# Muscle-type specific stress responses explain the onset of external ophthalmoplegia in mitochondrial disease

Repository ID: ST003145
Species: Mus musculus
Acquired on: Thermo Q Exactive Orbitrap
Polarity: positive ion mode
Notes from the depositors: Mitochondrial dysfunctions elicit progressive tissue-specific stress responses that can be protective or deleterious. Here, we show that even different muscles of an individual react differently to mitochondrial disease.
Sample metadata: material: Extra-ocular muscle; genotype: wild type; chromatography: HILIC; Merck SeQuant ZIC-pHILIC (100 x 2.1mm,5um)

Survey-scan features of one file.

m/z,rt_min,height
86.060,5.04,3.0e5
276.126,5.04,2.0e5
177.087,5.04,1.7e5
167.107,5.04,1.6e5
331.002,5.04,1.5e5
182.048,5.06,3.6e5
256.165,5.06,1.9e5
73.065,5.06,1.6e5
189.087,5.06,1.6e5
214.091,5.08,5.6e5
113.035,5.08,3.6e5
234.077,5.08,3.6e5
143.070,5.08,2.8e5
270.155,5.08,1.2e5
247.115,5.12,1.3e5
139.131,5.14,8.6e5
419.131,5.14,2.1e5
205.118,5.14,1.7e5
376.233,5.16,4.9e5
253.128,5.16,3.9e5
205.143,5.16,1.8e5
245.125,5.16,1.5e5
195.088,5.16,1.3e5
103.050,5.18,2.6e5
185.092,5.18,1.3e5
253.093,5.18,1.2e5
172.080,5.20,1.9e5
173.092,5.22,1.5e5
179.118,5.22,1.3e5
160.133,5.26,1.3e6
178.053,5.26,7.3e5
168.033,5.26,2.2e5
246.144,5.26,1.3e5
171.076,5.27,2.0e6
268.223,5.27,2.5e5
268.060,5.29,2.2e5
59.048,5.29,1.9e5
69.033,5.29,1.2e5
230.139,5.31,1.9e6
136.022,5.31,3.4e5
183.106,5.31,1.9e5
87.044,5.31,1.6e5
267.639,5.31,1.5e5
212.090,5.31,1.4e5
268.119,5.33,2.1e6
276.180,5.33,1.5e6
147.065,5.33,4.6e5
73.028,5.33,2.7e5
309.130,5.33,1.4e5
180.159,5.33,1.4e5
294.100,5.33,1.3e5
86.096,5.35,4.9e5
461.181,5.35,3.9e5
167.091,5.35,2.4e5
222.113,5.35,2.1e5
71.013,5.35,1.7e5
73.027,5.35,1.2e5
479.192,5.37,2.6e6
59.062,5.37,1.8e6
67.025,5.37,4.0e5
136.021,5.37,3.6e5
301.139,5.37,3.2e5
128.107,5.37,3.0e5
57.034,5.37,2.0e5
85.040,5.37,1.3e5
57.033,5.37,1.3e5
89.060,5.37,1.2e5
165.076,5.39,2.1e6
193.143,5.39,3.2e5
119.070,5.39,2.4e5
257.113,5.39,2.0e5
141.114,5.39,1.6e5
56.013,5.39,1.6e5
99.055,5.39,1.4e5
268.089,5.41,2.2e6
215.139,5.41,6.5e5
149.117,5.41,3.3e5
119.035,5.41,3.0e5
160.062,5.41,2.4e5
268.571,5.41,1.6e5
270.148,5.41,1.5e5
123.117,5.43,4.7e5
267.991,5.43,2.9e5
136.056,5.43,2.9e5
139.073,5.43,2.5e5
225.131,5.43,2.2e5
61.029,5.43,1.9e5
178.072,5.43,1.8e5
174.149,5.43,1.6e5
210.170,5.43,1.4e5
506.236,5.43,1.2e5
69.033,5.43,1.2e5
82.053,5.45,1.7e6
268.092,5.47,2.1e6
136.057,5.47,4.1e5
149.092,5.47,3.2e5
185.173,5.47,1.7e5
103.039,5.47,1.6e5
268.132,5.51,2.7e5
104.107,5.51,2.6e5
318.103,5.51,1.7e5
274.165,5.51,1.2e5
222.170,5.51,1.2e5
139.050,5.53,2.4e6
124.112,5.53,1.1e6
584.196,5.53,4.7e5
186.149,5.53,1.5e5
276.127,5.53,1.4e5
149.023,5.53,1.2e5
184.170,5.55,1.1e6
258.109,5.55,1.6e5
162.009,5.55,1.3e5
106.086,5.57,1.3e5
276.268,5.58,1.3e6
164.092,5.58,2.5e5
375.152,5.58,2.2e5
242.284,5.58,1.7e5
216.196,5.58,1.3e5
139.050,5.60,2.5e6
317.100,5.60,1.7e6
132.077,5.60,2.7e5
207.113,5.60,2.2e5
95.060,5.60,1.5e5
269.122,5.60,1.3e5
314.091,5.62,1.8e5
223.048,5.62,1.3e5
277.272,5.64,3.3e5
114.066,5.66,2.5e6
228.232,5.66,4.8e5
173.128,5.66,3.8e5
200.164,5.68,2.4e5
159.076,5.68,1.7e5
241.058,5.70,3.5e5
302.196,5.70,1.4e5
137.059,5.72,7.2e5
59.063,5.72,6.2e5
126.066,5.74,1.9e5
176.092,5.76,2.4e5
141.066,5.78,9.4e5
117.066,5.78,1.5e5
180.032,5.80,4.6e5
96.044,5.82,1.9e5
231.251,5.84,9.8e5
271.092,5.84,4.8e5
115.087,5.84,3.0e5
138.067,5.84,2.5e5
249.121,5.84,1.8e5
111.092,5.84,1.7e5
104.071,5.86,1.3e6
355.172,5.88,1.3e5
146.118,5.90,6.3e5
381.163,5.90,3.5e5
72.081,5.92,2.5e5
130.086,5.92,2.0e5
141.066,5.94,1.1e6
104.107,5.94,3.1e5
114.061,5.94,2.5e5
139.018,5.94,1.3e5
114.063,5.95,5.9e5
111.092,5.95,3.3e5
86.071,5.95,2.4e5
84.064,5.95,1.8e5
114.075,5.95,1.3e5
114.099,5.95,1.2e5
114.060,5.97,2.1e5
228.269,5.97,1.2e5
368.202,6.01,1.7e5
249.107,6.01,1.2e5
115.063,6.03,9.5e5
136.048,6.03,4.5e5
218.148,6.03,2.0e5
152.022,6.03,1.9e5
352.198,6.03,1.4e5
338.341,6.03,1.3e5
218.149,6.05,2.2e5
114.034,6.05,1.5e5
228.122,6.07,3.9e5
279.131,6.07,1.9e5
59.062,6.09,2.5e6
59.063,6.09,6.2e5
167.091,6.09,5.4e5
325.154,6.09,5.0e5
342.239,6.09,1.5e5
419.315,6.09,1.3e5
114.033,6.09,1.3e5
173.123,6.11,2.3e5
181.053,6.13,1.7e5
59.049,6.13,1.2e5
137.081,6.15,9.8e5
255.144,6.15,8.1e5
144.175,6.15,3.7e5
366.152,6.15,3.4e5
320.295,6.15,2.0e5
139.018,6.15,1.3e5
166.072,6.17,1.4e6
297.192,6.17,1.4e5
219.137,6.17,1.2e5
172.206,6.19,2.6e5
72.081,6.19,2.5e5
218.150,6.19,1.9e5
189.073,6.23,3.7e5
216.171,6.23,1.2e5
201.052,6.27,8.6e5
252.125,6.27,2.5e5
119.070,6.29,1.0e6
166.077,6.29,4.0e5
142.086,6.29,1.3e5
400.177,6.29,1.3e5
242.113,6.30,4.9e5
366.131,6.30,3.9e5
114.055,6.30,1.9e5
175.108,6.30,1.5e5
58.065,6.32,2.3e5
394.199,6.32,2.3e5
338.196,6.32,1.3e5
117.113,6.32,1.3e5
149.081,6.32,1.2e5
184.118,6.34,7.6e5
229.145,6.34,4.8e5
420.223,6.34,2.1e5
70.065,6.34,1.5e5
130.086,6.36,5.4e5
298.167,6.36,4.0e5
91.054,6.36,2.1e5
212.149,6.36,1.4e5
332.170,6.38,1.0e6
339.193,6.38,4.0e5
318.191,6.38,3.5e5
138.066,6.38,3.4e5
104.107,6.38,3.0e5
331.165,6.38,3.0e5
232.129,6.38,1.7e5
237.087,6.38,1.7e5
264.124,6.38,1.5e5
219.097,6.38,1.4e5
391.284,6.38,1.2e5
82.053,6.40,1.5e6
60.058,6.40,8.5e5
131.049,6.40,5.7e5
207.113,6.40,5.5e5
190.086,6.40,5.1e5
118.065,6.40,4.6e5
168.090,6.40,4.6e5
230.152,6.40,4.1e5
250.051,6.40,3.2e5
404.218,6.40,2.5e5
58.065,6.40,2.2e5
239.102,6.40,1.8e5
402.192,6.40,1.5e5
392.232,6.40,1.4e5
104.071,6.42,2.0e6
93.070,6.42,2.6e5
77.038,6.42,1.9e5
88.039,6.42,1.6e5
103.054,6.44,8.2e5
149.060,6.44,6.2e5
120.076,6.44,1.6e5
166.062,6.44,1.3e5
177.143,6.44,1.2e5
121.084,6.46,1.9e6
101.060,6.46,9.8e5
166.092,6.46,7.2e5
144.081,6.46,5.0e5
234.077,6.46,3.2e5
72.081,6.46,3.1e5
166.098,6.46,2.8e5
166.028,6.46,2.5e5
410.155,6.46,2.5e5
377.174,6.46,2.2e5
146.027,6.46,1.3e5
472.174,6.46,1.2e5
166.080,6.48,1.2e6
281.140,6.48,8.0e5
302.160,6.48,7.0e5
160.097,6.48,5.9e5
190.107,6.48,5.6e5
328.150,6.48,5.2e5
131.045,6.48,4.0e5
227.139,6.48,3.4e5
226.082,6.48,2.2e5
410.217,6.48,2.2e5
280.144,6.48,1.8e5
262.116,6.48,1.7e5
120.074,6.48,1.7e5
82.053,6.50,1.4e6
275.171,6.50,1.7e5
297.170,6.50,1.4e5
113.035,6.50,1.3e5
137.075,6.50,1.2e5
295.124,6.50,1.2e5
104.107,6.52,2.6e5
126.066,6.52,1.4e5
71.049,6.54,8.5e5
523.225,6.54,5.9e5
83.049,6.54,5.5e5
89.060,6.54,1.9e5
107.049,6.54,1.5e5
119.070,6.56,2.8e6
330.060,6.56,2.1e6
101.060,6.56,9.5e5
445.222,6.56,7.8e5
303.121,6.56,3.1e5
164.037,6.56,2.2e5
245.077,6.56,2.2e5
112.076,6.56,1.6e5
166.100,6.56,1.3e5
104.071,6.58,2.5e6
82.053,6.58,1.5e6
159.063,6.58,4.0e5
72.081,6.58,2.2e5
86.060,6.58,2.0e5
206.102,6.58,1.2e5
60.067,6.60,1.2e5
104.107,6.62,3.5e5
249.241,6.62,1.4e5
193.134,6.62,1.3e5
276.180,6.64,8.3e5
139.098,6.64,2.6e5
331.063,6.64,2.2e5
384.203,6.64,2.2e5
319.096,6.64,2.0e5
215.139,6.64,1.8e5
311.101,6.64,1.4e5
59.073,6.65,2.4e5
263.129,6.65,1.7e5
269.124,6.65,1.3e5
104.071,6.67,2.7e6
248.237,6.67,6.4e5
221.092,6.67,3.0e5
72.081,6.67,2.4e5
254.140,6.67,1.6e5
203.081,6.67,1.3e5
161.092,6.69,3.1e5
237.054,6.69,1.7e5
466.098,6.69,1.6e5
362.086,6.71,1.0e6
246.134,6.73,4.3e5
312.101,6.73,1.4e5
302.125,6.75,2.6e6
159.076,6.75,2.2e5
298.114,6.77,1.3e5
137.039,6.79,1.5e6
250.105,6.79,4.7e5
307.151,6.79,1.7e5
280.138,6.81,2.7e5
137.037,6.83,4.3e5
241.112,6.83,1.9e5
137.051,6.85,2.4e6
160.062,6.85,2.6e5
137.038,6.87,6.8e5
137.002,6.87,4.4e5
182.104,6.87,3.3e5
67.029,6.87,1.6e5
178.072,6.89,6.4e5
154.072,6.89,6.2e5
203.220,6.89,5.2e5
59.056,6.89,2.0e5
186.185,6.89,1.8e5
234.206,6.89,1.7e5
175.002,6.91,1.9e6
197.113,6.91,4.0e5
59.073,6.91,2.7e5
353.145,6.91,1.8e5
56.013,6.91,1.7e5
60.067,6.91,1.5e5
239.149,6.91,1.4e5
159.028,6.93,1.8e6
240.109,6.93,1.5e6
60.058,6.93,1.0e6
187.108,6.93,5.0e5
311.040,6.93,4.8e5
212.118,6.93,3.8e5
217.118,6.93,1.9e5
55.029,6.93,1.3e5
60.064,6.95,2.7e6
295.066,6.95,8.7e5
119.035,6.95,5.7e5
137.087,6.95,5.1e5
274.081,6.95,3.8e5
188.164,6.95,1.9e5
157.097,6.95,1.6e5
183.102,6.95,1.4e5
59.109,6.95,1.3e5
409.122,6.95,1.2e5
198.087,6.97,3.7e5
138.030,6.97,2.2e5
309.227,6.97,1.4e5
407.206,6.99,7.8e5
59.063,6.99,4.8e5
177.000,6.99,1.7e5
138.040,6.99,1.3e5
256.175,7.00,1.4e5
117.102,7.00,1.3e5
137.062,7.02,2.3e5
197.078,7.04,7.9e5
190.082,7.04,3.6e5
130.050,7.06,1.1e6
104.107,7.08,3.3e5
200.085,7.08,2.4e5
186.185,7.08,1.4e5
